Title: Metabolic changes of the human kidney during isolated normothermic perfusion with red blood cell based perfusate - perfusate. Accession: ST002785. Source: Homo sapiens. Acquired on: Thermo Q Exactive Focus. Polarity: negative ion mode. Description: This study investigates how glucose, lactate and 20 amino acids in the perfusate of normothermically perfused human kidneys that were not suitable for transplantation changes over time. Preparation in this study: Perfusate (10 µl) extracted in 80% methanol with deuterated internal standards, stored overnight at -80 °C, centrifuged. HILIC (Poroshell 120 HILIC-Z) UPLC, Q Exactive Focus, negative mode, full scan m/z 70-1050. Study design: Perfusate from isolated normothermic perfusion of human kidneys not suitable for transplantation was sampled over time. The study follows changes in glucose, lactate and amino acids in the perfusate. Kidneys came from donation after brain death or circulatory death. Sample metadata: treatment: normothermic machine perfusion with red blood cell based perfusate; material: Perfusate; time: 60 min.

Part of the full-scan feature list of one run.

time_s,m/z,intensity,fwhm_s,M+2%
89,301.006,2.7e5,3,-
89,301.023,2.3e5,4,-
89,380.032,1.9e5,3,-
89,375.024,1.9e5,3,-
89,91.022,1.8e5,7,-
89,420.419,1.8e5,2,-
89,304.212,1.6e5,3,-
89,317.054,1.5e5,3,-
89,377.003,1.3e5,2,-
89,272.187,1.3e5,4,-
89,274.202,1.3e5,2,-
89,138.020,1.3e5,24,-
89,433.012,1.1e5,3,-
89,357.013,1.1e5,4,-
89,146.025,9.9e4,74,-
89,358.992,8.8e4,3,-
89,249.186,8.8e4,2,-
89,431.032,8.6e4,3,-
89,316.075,8.4e4,7,-
89,242.056,8.1e4,6,-
89,397.332,8.1e4,2,-
89,212.166,7.8e4,4,-
89,509.457,6.7e4,2,-
89,270.399,5.6e4,2,-
89,391.073,5.3e4,5,-
89,251.352,2.7e5,2,-
89,508.744,1.9e5,1,-
89,538.642,1.8e5,2,-
89,349.353,1.5e5,2,-
89,509.605,1.4e5,2,-
89,226.007,1.4e5,5,-
89,536.627,1.3e5,2,-
89,255.630,1.1e5,2,-
89,195.139,1.1e5,7,-
89,425.364,1.0e5,2,-
89,178.880,9.1e4,3,-
89,143.071,8.8e4,7,-
89,251.202,7.7e4,2,-
89,243.160,6.4e4,5,-
89,439.379,5.6e4,4,-
89,539.432,3.0e5,2,-
89,445.333,2.6e5,2,-
89,269.212,2.6e5,2,-
89,238.343,2.5e5,2,-
89,256.192,2.4e5,2,-
89,378.192,2.3e5,1,-
89,215.165,2.3e5,2,-
89,246.117,2.2e5,1,-
89,447.348,2.2e5,2,-
89,346.169,2.1e5,2,-
89,220.147,2.1e5,1,-
89,313.238,2.0e5,3,-
89,449.364,1.9e5,2,-
89,249.114,1.7e5,2,-
89,248.080,1.6e5,2,-
89,329.152,1.6e5,2,-
89,169.087,1.6e5,8,-
89,465.359,1.6e5,2,-
89,493.389,1.5e5,2,-
89,183.139,1.5e5,2,-
89,299.370,1.4e5,2,-
89,295.227,1.4e5,2,-
89,463.343,1.4e5,2,-
89,511.400,1.4e5,1,-
89,243.196,1.4e5,2,-
89,447.134,1.3e5,2,-
89,257.176,1.3e5,2,-
89,495.406,1.3e5,2,-
89,302.984,1.2e5,2,-
89,222.315,1.2e5,2,-
89,197.155,1.1e5,2,-
89,573.452,1.1e5,2,-
89,521.422,1.1e5,2,-
89,287.222,1.1e5,2,-
89,312.379,1.0e5,2,-
89,167.108,1.0e5,3,-
89,242.038,9.7e4,5,-
89,519.406,9.6e4,2,-
89,335.367,9.6e4,2,-
89,439.344,9.5e4,2,-
89,183.103,9.2e4,5,-
89,302.143,9.2e4,1,-
89,155.071,9.1e4,5,-
89,429.301,9.1e4,2,-
89,271.155,8.7e4,2,-
89,155.108,8.7e4,3,-
89,437.327,8.6e4,2,-
89,250.343,8.6e4,1,-
89,391.285,8.1e4,2,-
89,211.098,7.9e4,9,-
89,229.144,7.8e4,4,-
89,204.981,7.8e4,20,-
89,389.137,7.7e4,4,-
89,577.484,7.7e4,2,-
89,370.169,7.5e4,2,-
89,173.072,7.4e4,26,-
89,435.348,6.9e4,1,-
89,185.082,6.6e4,14,-
89,567.462,6.6e4,2,-
89,491.374,6.2e4,2,-
89,303.145,6.2e4,5,-
89,173.082,5.8e4,4,-
89,249.151,5.5e4,3,-
89,433.332,5.1e4,2,-
90,213.150,2.0e5,3,-
90,537.416,1.6e5,2,-
90,329.190,1.1e5,4,-
90,575.468,1.1e5,2,-
90,591.463,9.0e4,2,-
90,239.165,8.8e4,2,-
90,257.139,4.1e4,6,-
90,221.082,1.5e5,4,-
90,75.009,1.1e5,6,-
91,308.061,8.0e4,13,-
91,555.154,6.1e4,13,-
91,117.056,5.0e4,21,-
91,166.984,3.0e5,86,-
91,167.020,2.0e5,10,-
91,370.061,1.1e5,9,-
91,125.900,7.5e4,1,-
91,227.059,4.1e4,10,-
91,392.043,3.7e4,6,-
91,287.150,3.3e4,2,-
91,364.056,5.8e4,11,-
91,213.125,5.3e4,7,-
91,163.113,3.3e4,10,-
92,183.015,8.0e4,5,-
92,150.056,7.5e4,13,-
92,227.041,6.8e4,18,-
92,145.112,6.5e4,4,-
92,336.327,6.1e4,4,-
92,143.062,4.6e4,5,-
92,203.002,4.2e4,6,-
92,185.996,4.0e4,16,-
92,162.990,3.8e4,6,-
92,368.082,1.4e5,16,-
92,146.908,1.2e5,10,-
92,167.057,5.8e4,13,-
92,343.025,5.5e4,3,-
92,117.019,4.7e4,19,-
92,306.014,3.7e4,11,-
92,96.976,7.0e4,10,-
92,148.907,5.5e4,8,-
92,123.012,5.1e4,4,-
92,154.947,3.7e4,15,-
92,182.010,3.5e4,8,-
92,111.000,3.2e4,21,-
92,88.040,3.0e4,16,-
93,127.040,3.6e4,24,-
94,232.979,4.3e4,14,-
94,147.004,4.1e4,17,-
94,332.084,9.4e4,19,-
95,156.991,2.5e5,22,-
95,99.006,1.4e5,15,-
95,113.022,1.3e5,16,-
95,125.900,9.3e4,11,-
95,181.009,6.9e4,15,-
95,147.947,5.9e4,13,-
95,83.025,5.2e4,11,-
95,169.025,4.8e4,5,-
95,127.897,4.6e4,12,-
95,123.027,4.4e4,13,-
95,157.872,2.8e5,13,-
95,123.902,2.7e5,13,-
95,179.919,8.3e4,15,-
95,428.103,7.6e4,15,-
95,159.869,7.4e4,14,-
95,173.009,6.3e4,12,-
95,304.079,4.8e4,10,-
95,235.954,4.6e4,13,-
96,159.076,4.9e4,6,-
96,181.917,3.6e4,11,-
96,183.066,3.0e4,18,-
96,178.815,2.2e5,13,-
96,85.029,6.1e4,20,-
97,115.004,1.5e5,20,-
97,101.024,1.3e5,21,-
97,137.036,1.1e5,15,-
97,287.082,9.6e4,5,-
97,145.098,3.6e4,10,-
97,176.817,1.4e5,15,-
97,225.111,8.8e4,5,-
97,114.020,3.9e4,17,-
97,113.097,2.9e5,5,-
97,438.138,8.2e4,4,-
97,215.092,4.1e4,11,-
98,173.118,8.8e4,5,-
98,360.115,8.2e4,18,-
98,123.989,7.8e4,18,-
98,147.066,7.3e4,14,-
98,289.166,6.1e4,3,-
98,343.025,6.0e4,5,-
98,389.137,5.7e4,4,-
98,180.999,4.9e4,14,-
98,242.109,4.8e4,4,-
98,119.070,4.1e4,10,-
98,188.075,4.0e4,4,-
98,247.119,4.0e4,9,-
98,217.003,3.7e4,6,-
98,149.945,3.5e4,11,-
98,453.086,3.4e4,3,-
98,243.135,3.2e4,10,-
98,347.244,3.2e4,2,-
98,435.164,3.1e4,4,-
98,164.035,3.1e4,8,-
98,121.039,1.1e5,27,-
98,180.813,9.7e4,14,-
98,139.113,8.9e4,3,-
98,244.080,5.5e4,5,-
98,118.005,4.9e4,49,-
98,203.110,4.9e4,4,-
98,327.198,4.9e4,2,-
98,162.982,4.5e4,24,-
98,124.040,3.4e4,22,-
98,73.971,3.1e4,8,-
98,127.001,2.2e5,18,-
98,201.113,1.1e5,5,-
98,446.189,1.0e5,4,-
98,213.110,5.6e4,5,-
98,244.119,5.0e4,5,-
98,205.105,4.4e4,4,-
98,201.822,3.8e4,11,-
98,243.085,3.8e4,4,-
99,234.976,2.8e5,18,-
99,259.028,2.1e5,6,-
99,247.990,1.1e5,10,-
99,235.974,1.1e5,16,-
99,255.091,8.4e4,5,-
99,174.060,8.4e4,6,-
99,268.031,7.4e4,6,-
99,105.019,6.0e4,21,-
99,116.072,4.7e4,16,-
99,145.087,4.7e4,10,-
99,227.091,4.3e4,4,-
99,193.087,3.9e4,7,-
99,197.031,3.7e4,6,-
99,236.971,1.1e5,19,-
99,101.981,4.0e4,13,-
99,231.160,3.3e4,6,-
99,168.999,3.1e4,9,-
99,130.087,8.8e4,32,-
99,223.020,5.4e4,13,-
99,300.094,3.9e4,15,-
100,92.034,7.4e4,31,-
100,103.040,1.6e5,19,-
100,143.992,3.7e4,14,-
101,287.082,7.0e4,7,-
101,254.016,6.0e4,8,-
101,164.057,5.2e4,16,-
101,217.878,1.1e5,4,-
101,244.897,7.1e4,4,-
101,119.000,3.7e4,22,-
102,135.047,6.5e4,25,-
102,219.876,3.8e4,5,-
102,254.961,4.0e4,15,-
103,192.856,1.1e5,7,-
103,214.022,4.0e4,22,-
103,247.893,7.9e4,5,-
103,213.784,4.4e4,7,-
103,230.869,3.9e4,6,-
103,144.866,3.3e4,7,-
104,190.859,1.6e5,6,-
104,162.913,4.5e4,7,-
104,218.877,2.7e5,6,-
104,169.017,2.6e5,28,-
104,356.171,1.1e5,4,-
104,178.844,9.9e4,11,-
104,200.859,3.9e4,7,-
104,215.782,3.8e4,6,-
104,244.138,3.7e4,7,-
104,237.805,3.1e4,6,-
105,220.873,8.5e4,6,-
105,142.917,5.6e4,14,-
105,140.919,4.8e4,17,-
106,129.019,2.1e5,22,-
106,180.842,9.7e4,11,-
106,233.811,4.1e4,6,-
106,158.127,1.8e5,8,-
106,125.900,5.6e4,4,-
106,344.037,4.6e4,6,-
106,343.026,3.2e4,9,-
107,193.854,2.1e5,6,-
107,136.863,1.2e5,23,-
107,229.119,7.0e4,6,-
107,225.111,6.0e4,6,-
107,235.809,5.3e4,7,-
107,407.033,4.3e4,13,-
107,143.869,5.4e4,5,-
107,195.851,4.1e4,5,-
107,433.087,3.3e4,8,-
107,143.154,3.1e4,5,-
108,167.837,1.3e5,11,-
108,169.834,1.6e5,11,-
109,171.832,8.1e4,12,-
109,208.790,4.4e4,8,-
109,432.152,4.3e4,10,-
109,243.009,4.2e4,14,-
109,155.866,8.8e4,5,-
109,186.077,8.1e4,10,-
109,125.900,5.1e4,5,-
109,163.008,4.3e4,22,-
110,143.153,3.2e4,14,-
110,159.050,4.8e4,7,-
110,192.078,3.5e4,14,-
110,163.896,5.7e4,11,-
111,138.890,1.0e5,7,-
111,215.138,4.0e4,28,-
111,206.792,3.1e4,7,-
111,435.085,3.0e4,8,-
111,153.868,1.4e5,5,-
111,208.922,1.0e5,6,-
111,148.096,8.8e4,17,-
111,134.080,3.6e4,13,-
111,131.061,3.2e4,11,-
112,192.911,9.9e4,8,-
112,159.076,6.6e4,19,-
112,333.132,3.4e4,12,-
112,209.130,3.2e4,7,-
112,235.120,5.3e4,14,-
112,210.088,1.4e5,15,-
112,81.046,7.1e4,50,-
112,150.075,4.2e4,26,-
112,258.991,3.9e4,9,-
112,161.072,3.6e4,27,-
113,118.001,1.2e5,13,-
113,151.043,7.5e4,21,-
113,197.038,6.9e4,11,-
113,201.983,4.2e4,8,-
113,156.012,3.1e4,27,-
113,217.854,7.9e4,6,-
113,254.997,7.6e4,12,-
113,199.035,6.5e4,12,-
113,201.906,6.2e4,11,-
113,177.906,5.6e4,13,-
113,214.859,4.4e4,5,-
113,119.980,3.8e4,4,-
113,99.973,3.7e4,7,-
113,174.951,3.7e4,6,-
113,101.970,3.2e4,5,-
113,186.974,3.0e4,5,-
114,124.984,1.2e5,11,-
114,207.103,5.1e4,5,-
114,133.924,4.8e4,8,-
114,117.983,4.5e4,11,-
114,99.962,3.6e4,9,-
114,179.903,3.4e4,12,-
114,202.961,3.2e4,8,-
114,183.097,6.7e4,13,-
114,99.926,6.5e4,11,-
114,338.068,3.9e4,7,-
114,230.013,3.0e5,6,-
114,100.934,2.6e5,9,-
114,336.071,1.1e5,10,-
114,212.002,6.7e4,5,-
114,280.070,4.7e4,12,-
114,152.939,4.6e4,9,-
114,231.921,4.3e4,19,-
114,154.947,3.9e4,7,-
114,232.979,3.8e4,7,-
114,101.934,3.4e4,6,-
115,172.958,2.6e5,9,-
115,131.944,2.5e5,7,-
115,128.950,1.2e5,8,-
115,113.926,1.2e5,9,-
115,97.965,1.0e5,12,-
115,201.018,4.0e4,6,-
115,118.969,8.5e4,11,-
115,159.157,3.5e4,2,-
116,210.932,3.7e4,13,-
116,156.005,1.1e5,9,-
116,239.129,9.4e4,7,-
116,299.027,3.1e4,7,-
117,156.001,2.3e5,8,-
117,176.984,6.8e4,8,-
117,136.991,4.3e4,8,-
117,223.020,4.1e4,6,-
117,241.106,2.2e5,7,-
117,239.096,1.9e5,8,-
117,120.035,1.1e5,10,-
117,312.172,8.9e4,8,-
117,256.994,8.0e4,13,-
117,217.034,7.5e4,5,-
117,185.049,6.4e4,8,-
118,294.184,4.6e4,6,-
118,205.125,3.4e4,7,-
118,265.148,2.6e5,9,-
118,255.091,2.3e5,8,-
118,207.012,6.3e4,7,-
118,249.099,5.4e4,7,-
118,192.034,3.7e4,5,-
119,339.200,2.9e5,9,-
119,158.049,2.0e5,8,-
119,236.096,1.3e5,8,-
119,199.064,7.3e4,8,-
119,160.046,6.2e4,8,-
119,353.200,4.7e4,6,-
119,337.311,4.6e4,2,-
119,341.195,4.2e4,7,-
119,278.073,3.9e4,9,-
119,182.046,3.6e4,6,-
